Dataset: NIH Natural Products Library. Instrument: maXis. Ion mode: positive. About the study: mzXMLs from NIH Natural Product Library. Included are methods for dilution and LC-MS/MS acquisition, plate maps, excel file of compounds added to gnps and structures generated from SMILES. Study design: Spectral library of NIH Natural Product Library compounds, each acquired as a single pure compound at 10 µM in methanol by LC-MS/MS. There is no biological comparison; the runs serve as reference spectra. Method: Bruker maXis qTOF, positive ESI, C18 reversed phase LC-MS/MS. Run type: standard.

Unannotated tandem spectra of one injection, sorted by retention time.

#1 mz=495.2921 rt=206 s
strong (>30%): 260.088 227.000 156.951 259.914 137.836 262.091
medium (5-30%): 226.955 430.852 281.116 338.132 134.998 317.026

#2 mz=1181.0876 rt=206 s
strong (>30%): 260.092 214.120
medium (5-30%): 553.071 260.132 292.069 133.982 261.102 745.705 235.110 690.839 122.868 1013.582 1056.952 181.211

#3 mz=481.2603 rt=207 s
strong (>30%): 481.260
medium (5-30%): 225.883 285.773 253.828 202.949 210.954 356.190 437.017 113.968 461.046 310.132 337.123 418.906 375.057

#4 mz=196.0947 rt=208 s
strong (>30%): 118.051 138.948 170.068 96.991 179.074 138.965 193.086

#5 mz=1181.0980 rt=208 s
strong (>30%): 260.086 161.821 716.970 784.156 815.915 107.972 478.167 1040.606 261.093 757.671 904.831 856.801 1046.952
medium (5-30%): 834.519

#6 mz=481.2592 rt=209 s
strong (>30%): 481.262 234.897 371.826 230.008 167.073 251.064 317.061 234.949 337.327
medium (5-30%): 102.054 363.014 218.149 278.858 134.924

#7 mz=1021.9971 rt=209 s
strong (>30%): 944.015 118.968 984.594 753.825 943.961 207.104 944.989 634.755
medium (5-30%): 398.973 808.689 727.147 731.851 799.417 804.156

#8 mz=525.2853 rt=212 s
strong (>30%): 525.283
medium (5-30%): 278.921 164.927 381.350 485.252 422.834 454.942 120.080 204.090 293.178 357.961 399.879 263.142 250.131

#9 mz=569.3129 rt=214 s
strong (>30%): 132.989 354.891 506.269 306.142 302.936 155.935 276.860 524.924 299.920 361.793 151.974 229.119 313.760 236.966

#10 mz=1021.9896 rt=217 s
strong (>30%): 943.989 241.077 677.968 997.544 133.985 420.974 684.685 743.006 582.812 922.015 489.717 541.163 855.642 945.013

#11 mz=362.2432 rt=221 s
strong (>30%): 174.126 188.954 191.904
medium (5-30%): 272.884 144.108 175.133 249.870 352.862 275.917 217.139 254.148 255.069 189.053 223.017

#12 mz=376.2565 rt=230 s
strong (>30%): 174.127 376.257 165.043 126.081 166.089 203.145 158.105 191.160 232.848 175.133 223.865
medium (5-30%): 193.072 220.932 170.860
